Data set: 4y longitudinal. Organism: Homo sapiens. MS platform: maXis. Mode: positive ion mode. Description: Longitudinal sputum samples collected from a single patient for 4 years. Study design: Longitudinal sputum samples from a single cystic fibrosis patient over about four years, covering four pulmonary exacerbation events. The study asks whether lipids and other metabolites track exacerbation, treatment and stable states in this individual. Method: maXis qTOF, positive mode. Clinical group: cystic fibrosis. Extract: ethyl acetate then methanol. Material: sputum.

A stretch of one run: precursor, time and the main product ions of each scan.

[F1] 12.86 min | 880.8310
STRONG [above 20% of base peak] at m/z 136.1100, 212.9731, 226.9527, 229.1475, 260.9102, 401.9382, 430.9212, 431.8993, 472.9068, 566.8971, 605.9229, 606.9168, 608.8757, 634.8694, 678.9064, 744.8418, 810.5825, 878.5865.

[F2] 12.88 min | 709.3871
STRONG [above 20% of base peak] at m/z 158.9587, 176.9820, 226.9537, 227.9560, 243.9379, 302.9882, 308.1536, 336.9291, 343.1726, 369.2168, 378.9099, 378.9331, 496.2743, 607.3827, 643.5392, 663.4509, 705.6445, 709.3887.

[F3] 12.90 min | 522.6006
STRONG [above 20% of base peak] at m/z 522.5991.
MEDIUM [5-20%] at m/z 140.9635, 226.9549, 247.9214, 249.9153, 265.9589, 270.9807, 282.3210, 284.9152, 285.3017, 298.9211, 316.1316, 349.2493, 366.8973, 385.1794, 394.4408, 486.7571, 520.3389.

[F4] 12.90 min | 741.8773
STRONG [above 20% of base peak] at m/z 129.9903, 158.9623, 184.0731, 200.9507, 226.9528, 227.9629, 265.9643, 266.9665, 336.9253, 381.2990, 401.9437, 404.9182, 469.9211, 498.9024, 541.9099, 711.5037, 739.5690.
MEDIUM [5-20%] at m/z 294.9387.

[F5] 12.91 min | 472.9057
STRONG [above 20% of base peak] at m/z 123.0424, 129.9867, 130.9883, 132.9935, 135.0027, 158.9677, 200.9528, 249.1598, 337.0542.
MEDIUM [5-20%] at m/z 140.9564, 203.0311, 226.9552, 228.9547, 265.0930, 270.9774, 330.8823, 383.2757, 403.2963.

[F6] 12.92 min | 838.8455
STRONG [above 20% of base peak] at m/z 226.9535, 362.9290, 430.9178, 498.9059.
MEDIUM [5-20%] at m/z 216.9254, 227.9574, 270.9801, 294.9390, 431.9250, 490.8889, 556.9407, 566.8969, 590.8755, 708.7883, 766.5790, 767.5748, 773.5081, 778.5976.

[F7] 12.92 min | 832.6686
STRONG [above 20% of base peak] at m/z 162.9429, 197.9755, 216.9209, 226.9534, 294.9437, 352.8978, 420.8855, 444.9589, 488.8846, 489.8796, 511.9446, 557.2837, 567.8857, 685.8282, 694.8431, 703.9009, 766.6190, 832.6669.

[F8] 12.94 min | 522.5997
STRONG [above 20% of base peak] at m/z 522.6013.
MEDIUM [5-20%] at m/z 200.9533, 226.9548, 240.2849, 520.5806.
WEAK [below 5%] at m/z 103.0142, 135.0071, 162.9353, 179.0691, 208.9408, 213.0080, 270.3291, 282.3339, 285.3084, 385.1889, 386.1772, 492.5711, 519.3381.

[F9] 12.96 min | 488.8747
STRONG [above 20% of base peak] at m/z 129.9877, 135.0048, 140.9621, 151.0673, 158.9657, 160.9649, 198.9653, 216.9254, 217.9304, 226.9478, 230.9302, 298.9168, 300.9228, 301.1368, 322.2473, 366.8992, 401.2606, 487.3518.

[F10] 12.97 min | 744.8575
STRONG [above 20% of base peak] at m/z 158.9625, 184.0760, 200.9521, 226.9524, 269.9955, 336.9295, 362.9192, 404.9106, 404.9174, 430.9099, 469.9301, 472.9063, 498.8820, 540.8929, 605.5577, 606.7060, 608.8718, 685.4270.

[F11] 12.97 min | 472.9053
STRONG [above 20% of base peak] at m/z 158.9639, 200.9532, 226.9562, 270.9823.
MEDIUM [5-20%] at m/z 129.9948, 130.9906, 132.9867, 135.0043, 136.0079, 198.9793, 202.9545, 203.0594, 242.9422, 265.9647, 319.0577, 348.0193, 399.8665, 471.3387.

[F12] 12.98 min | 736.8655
STRONG [above 20% of base peak] at m/z 158.9664, 200.9578, 226.9506, 309.1221, 310.2744, 336.9300, 362.9263, 381.3004, 430.9180, 434.9779, 460.2602, 462.8824, 462.9540, 634.3881, 634.8895, 643.3320, 665.5878, 697.0640.

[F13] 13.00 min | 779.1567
STRONG [above 20% of base peak] at m/z 158.9643, 164.0091, 184.0739, 197.0804, 226.9522, 336.9297, 381.3039, 389.3086, 436.9975, 437.1779, 470.2710, 508.8467, 514.7719, 526.8394, 558.8587, 613.5686, 652.5367, 779.1577.

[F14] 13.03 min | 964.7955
STRONG [above 20% of base peak] at m/z 158.9612, 226.9512, 243.9204, 243.9421, 420.8952, 430.9094, 556.8669, 558.8634, 624.8709, 625.8672, 634.8995, 677.8823, 692.8442, 746.2758, 768.5841, 792.7164, 792.7724, 863.2824.

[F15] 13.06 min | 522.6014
STRONG [above 20% of base peak] at m/z 522.6008.
WEAK [below 5%] at m/z 90.9811, 144.9372, 158.9604, 176.0697, 200.9535, 226.9586, 230.9526, 250.1922, 254.2842, 270.3118, 323.2054, 336.1888, 386.1800, 433.2860, 464.5121, 464.5441, 501.4439.

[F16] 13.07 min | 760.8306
STRONG [above 20% of base peak] at m/z 158.9647, 226.9544, 336.9300, 352.8939, 355.9762, 362.9305, 363.9321, 364.9576, 420.8884, 431.9254, 474.9653, 488.8775, 489.9061, 498.9095, 540.8906, 556.8636, 566.9045, 647.8476.

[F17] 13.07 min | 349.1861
STRONG [above 20% of base peak] at m/z 122.1016, 349.1844.
MEDIUM [5-20%] at m/z 230.0582, 347.2475.

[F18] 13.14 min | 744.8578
STRONG [above 20% of base peak] at m/z 184.0741, 200.9530, 226.9531, 336.9310, 337.9302, 404.9164, 472.9055, 605.5532.
MEDIUM [5-20%] at m/z 158.9636, 362.9289, 378.9173, 405.9244, 430.9144, 448.9115, 498.8945, 540.9034, 582.8840, 683.4958.

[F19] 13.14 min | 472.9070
STRONG [above 20% of base peak] at m/z 129.9892, 158.9647, 200.9524, 226.9544.
MEDIUM [5-20%] at m/z 106.9497, 107.9626, 134.0191, 135.0034, 174.9527, 197.0888, 201.9662, 202.9517, 203.0679, 222.9061, 244.8942, 253.1474, 310.9232, 378.9204.

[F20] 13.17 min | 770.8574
STRONG [above 20% of base peak] at m/z 184.0751, 226.9531, 362.9311, 430.9180.
MEDIUM [5-20%] at m/z 158.9640, 164.0105, 227.9595, 294.9402, 364.9374, 498.9075, 708.5037, 709.5161, 766.5798, 767.5807.
WEAK [below 5%] at m/z 159.9690, 228.9566, 431.9231, 768.5928.

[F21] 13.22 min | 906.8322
STRONG [above 20% of base peak] at m/z 158.9665, 226.9540, 227.9586, 294.9381, 362.9291, 404.9140, 430.9165, 498.9070, 566.8838, 596.8345, 702.8506, 749.8139, 764.8754, 766.5887, 769.5889, 814.2943.
MEDIUM [5-20%] at m/z 220.0627, 770.5220.

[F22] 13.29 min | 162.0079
STRONG [above 20% of base peak] at m/z 84.9601, 101.9464, 106.0665, 116.9323, 118.9271, 118.9640, 122.9519, 134.0938, 134.9423, 135.1066, 140.9648, 145.0745, 146.0886, 146.0951, 148.1144, 149.1200, 152.9592, 156.9677.

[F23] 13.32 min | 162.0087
STRONG [above 20% of base peak] at m/z 97.9927, 101.9504, 104.0490, 114.9607, 116.9314, 120.0816, 120.9563, 121.0614, 122.9638, 131.0589, 134.0948, 134.9238, 134.9400, 135.1028, 136.9755, 140.9579, 146.0824, 158.9712.

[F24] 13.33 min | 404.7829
STRONG [above 20% of base peak] at m/z 214.9205, 232.9269, 233.9322, 319.1934, 319.8865, 337.2064, 337.8805, 338.2182, 339.2188, 340.8869, 342.2379, 342.2607, 346.8798, 348.3387, 355.2116, 356.8929, 359.2417, 385.3670.

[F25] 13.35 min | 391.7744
STRONG [above 20% of base peak] at m/z 214.9214, 232.9324, 292.8785, 294.8986, 308.8935, 312.9127, 319.1985, 320.1963, 320.8804, 330.9057, 334.3995, 335.4084, 336.4005, 337.2018, 342.2258, 352.8925, 372.2851, 391.7694.

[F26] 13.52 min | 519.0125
STRONG [above 20% of base peak] at m/z 360.3868, 362.8885, 370.9052, 374.8790, 396.7881, 402.3297, 405.1089, 406.8131, 417.8536, 419.2950, 419.4988, 424.8006, 426.8681, 429.3264, 456.8551, 480.4918, 498.4822, 507.5052.

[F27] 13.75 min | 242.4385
STRONG [above 20% of base peak] at m/z 115.9802, 116.0066, 131.9796, 146.9858, 150.9817, 186.9111, 192.9008, 194.0856, 199.9974, 200.9541, 201.0480, 203.9083, 208.9313, 221.9237, 230.9263, 231.0286, 234.9348, 239.9457.

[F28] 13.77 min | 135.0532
STRONG [above 20% of base peak] at m/z 93.0448, 97.9907, 103.0566, 106.0665, 106.9641, 116.9290, 121.0898.

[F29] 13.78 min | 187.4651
STRONG [above 20% of base peak] at m/z 93.9782, 113.9685, 115.9787, 116.9506, 118.0951, 118.9423, 118.9705, 122.9519, 125.9827, 131.9613, 134.0560, 134.9423, 134.9747, 141.9577, 144.9899, 158.9713, 164.9868, 176.9859.

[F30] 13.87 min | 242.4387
STRONG [above 20% of base peak] at m/z 132.9867, 134.1021, 143.9925, 162.0094, 168.0635, 180.9864, 182.9064, 182.9408, 182.9812, 199.9967, 201.9973, 210.9333, 221.9285, 229.0601, 230.9304, 231.9487, 239.9381, 240.8961.
